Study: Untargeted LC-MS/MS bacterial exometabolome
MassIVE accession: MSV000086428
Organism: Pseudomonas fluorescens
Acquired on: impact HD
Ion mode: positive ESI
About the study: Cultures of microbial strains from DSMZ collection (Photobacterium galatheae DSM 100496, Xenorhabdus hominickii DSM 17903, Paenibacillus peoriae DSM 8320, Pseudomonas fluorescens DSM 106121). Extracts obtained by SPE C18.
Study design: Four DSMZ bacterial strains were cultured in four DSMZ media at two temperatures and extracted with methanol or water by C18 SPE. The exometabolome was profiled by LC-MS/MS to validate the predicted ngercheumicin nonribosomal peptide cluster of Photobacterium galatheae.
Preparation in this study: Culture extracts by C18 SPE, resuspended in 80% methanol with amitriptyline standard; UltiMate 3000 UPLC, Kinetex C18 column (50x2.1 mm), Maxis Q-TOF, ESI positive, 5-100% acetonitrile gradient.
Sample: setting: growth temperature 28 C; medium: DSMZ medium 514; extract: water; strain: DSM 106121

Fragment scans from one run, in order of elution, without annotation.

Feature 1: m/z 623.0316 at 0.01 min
{"MZ": [289.925, 331.939, 351.948, 393.959, 413.968, 415.963, 455.979, 457.978, 475.988, 477.984, 478.983, 540.003, 541.004, 558.014, 623.031],
 "h": [6, 10, 8, 18, 12, 12, 17, 6, 19, 34, 5, 85, 8, 33, 100]}

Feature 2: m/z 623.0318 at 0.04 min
{"MZ": [289.925, 331.939, 351.947, 353.943, 373.952, 393.960, 413.968, 415.964, 455.982, 457.980, 475.989, 477.983, 540.003, 541.004, 558.014, 623.032],
 "h": [5, 7, 6, 5, 4, 15, 10, 12, 16, 5, 19, 34, 91, 9, 32, 100]}

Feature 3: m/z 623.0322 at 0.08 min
{"MZ": [289.926, 331.939, 351.947, 353.942, 393.960, 413.969, 415.965, 455.980, 457.976, 475.988, 477.984, 478.987, 540.003, 541.004, 558.014, 623.032],
 "h": [4, 9, 7, 4, 13, 11, 10, 15, 4, 16, 33, 4, 75, 7, 29, 100]}

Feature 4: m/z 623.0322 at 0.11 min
{"MZ": [289.924, 291.920, 331.939, 351.947, 353.944, 393.961, 413.968, 415.964, 455.981, 457.978, 475.988, 477.984, 540.003, 541.007, 558.013, 623.032],
 "h": [5, 4, 9, 7, 6, 19, 12, 11, 17, 4, 19, 35, 88, 9, 33, 100]}

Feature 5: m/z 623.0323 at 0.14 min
{"MZ": [331.941, 351.948, 353.943, 393.961, 395.956, 413.968, 415.964, 455.981, 457.977, 475.987, 477.983, 478.982, 540.003, 541.004, 558.014, 559.017, 623.032],
 "h": [9, 5, 5, 15, 4, 10, 11, 17, 4, 19, 31, 4, 82, 11, 28, 4, 100]}

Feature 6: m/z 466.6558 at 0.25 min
{"MZ": [80.899, 82.896, 96.877, 138.869, 140.867, 177.034, 191.049, 196.836, 198.835, 232.808, 234.804, 250.816, 255.952, 257.950, 287.931, 290.770, 292.765, 294.763],
 "h": [100, 30, 17, 16, 12, 8, 7, 12, 10, 11, 12, 6, 18, 9, 6, 15, 22, 6]}

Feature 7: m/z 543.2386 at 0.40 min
{"MZ": [127.048, 143.046, 155.048, 159.043, 171.046, 187.042, 187.079, 188.082, 226.094, 244.107, 245.093, 302.118, 339.151, 357.164, 358.168, 415.176, 472.198, 543.236],
 "h": [16, 10, 30, 8, 30, 12, 100, 11, 7, 49, 26, 14, 8, 96, 24, 18, 8, 16]}

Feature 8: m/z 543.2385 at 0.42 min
{"MZ": [127.048, 143.046, 155.048, 159.043, 171.045, 187.043, 187.079, 188.083, 226.095, 244.107, 245.094, 268.110, 302.119, 357.165, 358.169, 415.173, 472.197, 543.237],
 "h": [13, 9, 22, 10, 25, 6, 100, 10, 6, 39, 13, 6, 10, 85, 14, 9, 8, 14]}

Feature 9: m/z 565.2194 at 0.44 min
{"MZ": [127.048, 155.047, 171.045, 189.059, 244.108, 308.105, 324.136, 346.123, 379.147, 380.153, 414.188, 436.170, 494.182, 529.188, 530.185, 547.210, 563.244, 565.221],
 "h": [12, 7, 3, 7, 4, 12, 5, 5, 31, 6, 5, 6, 19, 7, 6, 3, 4, 100]}

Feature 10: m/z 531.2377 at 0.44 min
{"MZ": [70.012, 127.048, 129.063, 141.029, 155.048, 159.044, 187.042, 187.079, 188.081, 189.059, 244.107, 270.088, 327.115, 327.152, 345.163, 462.193, 513.222, 529.197],
 "h": [5, 14, 7, 6, 23, 17, 15, 100, 12, 10, 34, 6, 8, 5, 10, 6, 5, 4]}

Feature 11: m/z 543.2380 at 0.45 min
{"MZ": [70.013, 127.048, 143.046, 155.047, 159.044, 171.045, 187.043, 187.079, 188.081, 189.059, 244.107, 245.093, 268.109, 284.106, 357.165, 358.169, 415.176, 543.239],
 "h": [7, 13, 7, 22, 10, 28, 7, 100, 11, 6, 40, 10, 7, 6, 90, 16, 6, 12]}

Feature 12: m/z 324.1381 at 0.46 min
{"MZ": [84.030, 86.049, 110.028, 127.048, 129.064, 136.040, 154.010, 155.048, 159.044, 211.043, 221.026, 223.083, 249.099, 261.006, 266.096, 267.113, 310.082, 324.139],
 "h": [4, 9, 6, 4, 7, 11, 5, 4, 6, 41, 5, 6, 18, 5, 5, 11, 4, 100]}
